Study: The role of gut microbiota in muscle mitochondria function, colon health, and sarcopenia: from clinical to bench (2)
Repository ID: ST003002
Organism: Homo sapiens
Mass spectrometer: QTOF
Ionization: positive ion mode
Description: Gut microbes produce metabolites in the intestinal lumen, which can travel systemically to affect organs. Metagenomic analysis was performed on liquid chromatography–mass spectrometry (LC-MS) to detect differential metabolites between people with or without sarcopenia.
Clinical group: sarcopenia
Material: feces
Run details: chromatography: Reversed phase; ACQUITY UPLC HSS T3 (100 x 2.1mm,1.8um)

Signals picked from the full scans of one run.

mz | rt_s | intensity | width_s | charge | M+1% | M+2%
261.133 | 95 | 2.8e2 | 5 | - | - | -
285.083 | 95 | 2.6e2 | 4 | - | - | -
186.034 | 95 | 2.4e2 | 3 | - | - | -
183.112 | 96 | 9.3e2 | 8 | - | - | -
294.134 | 96 | 7.2e2 | 6 | - | - | -
234.112 | 96 | 3.1e2 | 8 | - | - | -
141.005 | 96 | 3.0e2 | 6 | - | - | -
127.956 | 96 | 2.8e2 | 6 | - | - | -
216.135 | 96 | 3.6e2 | 7 | - | - | -
217.104 | 96 | 3.3e2 | 6 | - | - | -
186.058 | 96 | 3.2e2 | 3 | - | - | -
335.110 | 97 | 1.2e3 | 7 | - | - | -
138.092 | 97 | 1.0e3 | 8 | - | - | -
279.143 | 97 | 7.3e2 | 7 | - | - | -
143.019 | 97 | 5.0e2 | 52 | - | - | -
151.123 | 97 | 4.2e2 | 10 | - | - | -
74.932 | 97 | 2.6e2 | 5 | - | - | -
141.040 | 97 | 7.8e2 | 65 | - | - | -
177.948 | 97 | 5.5e2 | 142 | - | - | -
331.950 | 97 | 4.5e2 | 45 | - | - | -
301.138 | 97 | 4.0e2 | 7 | - | - | -
271.165 | 97 | 3.5e2 | 7 | - | - | -
180.102 | 98 | 1.3e3 | 12 | - | - | -
70.981 | 98 | 9.1e2 | 89 | - | - | -
206.081 | 98 | 5.0e2 | 4 | - | - | -
200.140 | 98 | 4.9e2 | 4 | - | - | -
152.071 | 98 | 2.7e2 | 5 | - | - | -
237.159 | 98 | 5.1e2 | 7 | - | - | -
192.102 | 98 | 4.7e2 | 20 | - | - | -
300.105 | 98 | 4.7e2 | 3 | - | - | -
373.196 | 98 | 4.6e2 | 6 | - | - | -
159.993 | 98 | 4.5e2 | 24 | - | - | -
96.962 | 98 | 3.2e2 | 3 | - | - | -
359.217 | 98 | 2.7e2 | 2 | - | - | -
61.527 | 98 | 2.6e2 | 6 | - | - | -
214.118 | 99 | 1.2e3 | 5 | - | - | -
223.108 | 99 | 4.1e2 | 12 | - | - | -
304.121 | 99 | 3.1e2 | 5 | - | - | -
295.130 | 99 | 3.1e2 | 6 | - | - | -
82.998 | 99 | 1.3e3 | 78 | - | - | -
221.092 | 99 | 5.1e2 | 7 | - | - | -
176.128 | 99 | 5.1e2 | 3 | - | - | -
251.102 | 99 | 3.7e2 | 6 | - | - | -
158.118 | 99 | 3.6e2 | 3 | - | - | -
289.939 | 100 | 6.1e2 | 20 | - | - | -
246.145 | 100 | 5.6e2 | 6 | - | - | -
191.022 | 100 | 4.7e2 | 24 | - | - | -
183.065 | 100 | 3.6e2 | 3 | - | - | -
260.160 | 100 | 1.1e3 | 7 | - | - | -
142.061 | 100 | 1.1e3 | 3 | - | - | -
190.086 | 100 | 7.1e2 | 4 | - | - | -
229.154 | 100 | 5.1e2 | 5 | - | - | -
142.954 | 100 | 4.7e2 | 45 | - | - | -
270.145 | 100 | 4.2e2 | 4 | - | - | -
200.022 | 100 | 3.9e2 | 9 | - | - | -
71.953 | 101 | 6.2e2 | 52 | - | - | -
182.081 | 101 | 6.0e2 | 15 | - | - | -
132.958 | 101 | 4.4e2 | 63 | - | - | -
100.944 | 101 | 4.3e2 | 55 | - | - | -
70.943 | 101 | 2.9e2 | 9 | - | - | -
157.974 | 102 | 7.9e2 | 59 | - | - | -
128.951 | 102 | 4.0e2 | 30 | - | - | -
352.150 | 102 | 9.5e2 | 5 | - | - | -
119.035 | 102 | 8.1e2 | 4 | - | - | -
231.017 | 102 | 5.9e2 | 5 | - | - | -
312.181 | 103 | 7.9e2 | 5 | - | - | -
299.162 | 103 | 7.7e2 | 7 | - | - | -
177.013 | 103 | 6.5e2 | 4 | - | - | -
178.086 | 103 | 5.8e2 | 13 | - | - | -
276.108 | 103 | 4.8e2 | 5 | - | - | -
251.139 | 103 | 4.6e2 | 27 | - | - | -
246.085 | 103 | 4.2e2 | 4 | - | - | -
229.038 | 103 | 3.6e2 | 4 | - | - | -
78.035 | 103 | 3.5e2 | 14 | - | - | -
248.130 | 103 | 3.4e2 | 7 | - | - | -
112.051 | 103 | 6.3e2 | 5 | - | - | -
112.953 | 103 | 6.3e2 | 60 | - | - | -
303.038 | 103 | 6.2e2 | 3 | - | - | -
318.003 | 103 | 3.7e2 | 2 | - | - | -
196.046 | 103 | 2.9e2 | 3 | - | - | -
227.103 | 103 | 2.9e2 | 7 | - | - | -
104.108 | 103 | 2.8e2 | 5 | - | - | -
281.113 | 103 | 2.8e2 | 4 | - | - | -
241.119 | 103 | 2.6e2 | 3 | - | - | -
171.981 | 104 | 9.1e2 | 7 | - | - | -
212.023 | 104 | 6.2e2 | 5 | - | - | -
87.044 | 104 | 6.2e2 | 6 | - | - | -
143.118 | 104 | 4.8e2 | 5 | - | - | -
115.952 | 104 | 4.2e2 | 38 | - | - | -
138.055 | 104 | 2.6e2 | 3 | - | - | -
295.165 | 104 | 1.1e3 | 5 | - | - | -
222.113 | 104 | 9.1e2 | 5 | - | - | -
252.123 | 104 | 7.7e2 | 3 | - | - | -
56.966 | 104 | 5.6e2 | 44 | - | - | -
187.086 | 104 | 4.3e2 | 16 | - | - | -
190.988 | 104 | 3.8e2 | 30 | - | - | -
293.244 | 104 | 3.2e2 | 4 | - | - | -
86.061 | 104 | 3.1e2 | 5 | - | - | -
311.160 | 104 | 2.8e2 | 2 | - | - | -
95.049 | 104 | 2.7e2 | 5 | - | - | -
159.113 | 105 | 1.0e3 | 4 | - | - | -
239.113 | 105 | 9.2e2 | 4 | - | - | -
218.118 | 105 | 6.9e2 | 6 | - | - | -
170.002 | 105 | 6.5e2 | 3 | - | - | -
170.081 | 105 | 5.6e2 | 7 | - | - | -
114.067 | 105 | 5.3e2 | 5 | - | - | -
318.165 | 105 | 4.5e2 | 4 | - | - | -
236.128 | 105 | 4.4e2 | 27 | - | - | -
147.047 | 105 | 4.2e2 | 2 | - | - | -
210.085 | 105 | 4.0e2 | 2 | - | - | -
136.925 | 105 | 3.3e2 | 5 | - | - | -
236.093 | 105 | 3.1e2 | 10 | - | - | -
217.038 | 105 | 3.0e2 | 6 | - | - | -
244.099 | 105 | 2.9e2 | 3 | - | - | -
184.108 | 105 | 1.1e3 | 4 | - | - | -
242.102 | 105 | 3.8e2 | 9 | - | - | -
155.071 | 105 | 3.1e2 | 4 | - | - | -
214.109 | 106 | 4.4e2 | 4 | - | - | -
266.141 | 106 | 3.8e2 | 7 | - | - | -
215.990 | 106 | 3.5e2 | 11 | - | - | -
111.044 | 106 | 3.4e2 | 7 | - | - | -
185.129 | 106 | 3.3e2 | 3 | - | - | -
238.107 | 106 | 9.6e2 | 17 | - | - | -
460.253 | 106 | 4.6e2 | 8 | - | - | -
153.979 | 106 | 4.2e2 | 60 | - | - | -
88.076 | 106 | 3.5e2 | 3 | - | - | -
286.130 | 106 | 2.7e2 | 3 | - | - | -
131.118 | 107 | 5.4e2 | 3 | - | - | -
254.140 | 107 | 4.4e2 | 6 | - | - | -
395.181 | 107 | 4.1e2 | 3 | - | - | -
127.039 | 107 | 3.8e2 | 8 | - | - | -
279.169 | 107 | 2.7e2 | 4 | - | - | -
156.139 | 108 | 8.1e2 | 4 | - | - | -
101.042 | 108 | 7.7e2 | 4 | - | - | -
210.050 | 108 | 6.0e2 | 4 | - | - | -
220.117 | 108 | 5.3e2 | 10 | - | - | -
118.068 | 108 | 3.6e2 | 3 | - | - | -
324.145 | 108 | 3.4e2 | 6 | - | - | -
208.134 | 108 | 1.3e3 | 5 | - | - | -
91.055 | 108 | 1.3e3 | 4 | - | - | -
204.033 | 108 | 1.1e3 | 4 | - | - | -
339.039 | 108 | 9.4e2 | 4 | - | - | -
175.008 | 108 | 8.6e2 | 3 | - | - | -
643.240 | 108 | 7.5e2 | 3 | - | - | -
267.028 | 108 | 7.2e2 | 5 | - | - | -
105.045 | 108 | 6.1e2 | 3 | - | - | -
369.112 | 108 | 6.0e2 | 2 | - | - | -
624.283 | 108 | 5.6e2 | 2 | - | - | -
497.162 | 108 | 5.3e2 | 4 | - | - | -
280.027 | 108 | 4.8e2 | 2 | - | - | -
119.073 | 108 | 4.2e2 | 2 | - | - | -
780.295 | 108 | 3.7e2 | 2 | - | - | -
136.039 | 108 | 3.4e2 | 5 | - | - | -
93.070 | 109 | 1.3e3 | 4 | - | - | -
253.154 | 109 | 4.2e2 | 18 | - | - | -
248.078 | 109 | 3.6e2 | 3 | - | - | -
275.160 | 109 | 7.4e2 | 5 | - | - | -
226.108 | 109 | 7.1e2 | 21 | - | - | -
302.117 | 109 | 4.8e2 | 5 | - | - | -
425.190 | 109 | 4.4e2 | 3 | - | - | -
286.035 | 109 | 4.3e2 | 3 | - | - | -
268.110 | 109 | 4.0e2 | 9 | - | - | -
279.142 | 110 | 9.7e2 | 6 | - | - | -
301.140 | 110 | 4.5e2 | 5 | - | - | -
266.138 | 110 | 4.1e2 | 3 | - | - | -
188.069 | 110 | 3.9e2 | 3 | - | - | -
279.018 | 110 | 3.4e2 | 3 | - | - | -
148.112 | 110 | 3.3e2 | 5 | - | - | -
195.113 | 110 | 7.9e2 | 14 | - | - | -
236.066 | 110 | 7.1e2 | 4 | - | - | -
97.029 | 110 | 6.3e2 | 9 | - | - | -
285.144 | 110 | 6.0e2 | 5 | - | - | -
198.112 | 110 | 4.7e2 | 3 | - | - | -
199.108 | 110 | 4.6e2 | 3 | - | - | -
390.652 | 110 | 4.2e2 | 6 | - | - | -
155.071 | 110 | 3.8e2 | 8 | - | - | -
228.126 | 110 | 3.8e2 | 4 | - | - | -
189.992 | 110 | 3.6e2 | 5 | - | - | -
295.129 | 110 | 3.5e2 | 4 | - | - | -
241.154 | 110 | 2.6e2 | 4 | - | - | -
160.076 | 111 | 1.3e3 | 5 | - | - | -
185.081 | 111 | 7.0e2 | 13 | - | - | -
240.145 | 111 | 5.8e2 | 4 | - | - | -
148.076 | 111 | 5.2e2 | 5 | - | - | -
254.102 | 111 | 5.2e2 | 13 | - | - | -
161.080 | 111 | 3.5e2 | 2 | - | - | -
83.050 | 111 | 3.2e2 | 3 | - | - | -
187.064 | 111 | 1.1e3 | 123 | - | - | -
85.029 | 111 | 7.9e2 | 9 | - | - | -
113.060 | 111 | 6.9e2 | 5 | - | - | -
256.118 | 111 | 6.5e2 | 12 | - | - | -
249.083 | 111 | 5.7e2 | 10 | - | - | -
291.095 | 111 | 4.3e2 | 9 | - | - | -
204.159 | 111 | 4.1e2 | 3 | - | - | -
143.118 | 111 | 3.5e2 | 3 | - | - | -
134.096 | 111 | 3.4e2 | 10 | - | - | -
213.097 | 111 | 3.3e2 | 5 | - | - | -
352.152 | 111 | 3.0e2 | 3 | - | - | -
351.155 | 112 | 5.5e2 | 3 | - | - | -
304.165 | 112 | 5.1e2 | 4 | - | - | -
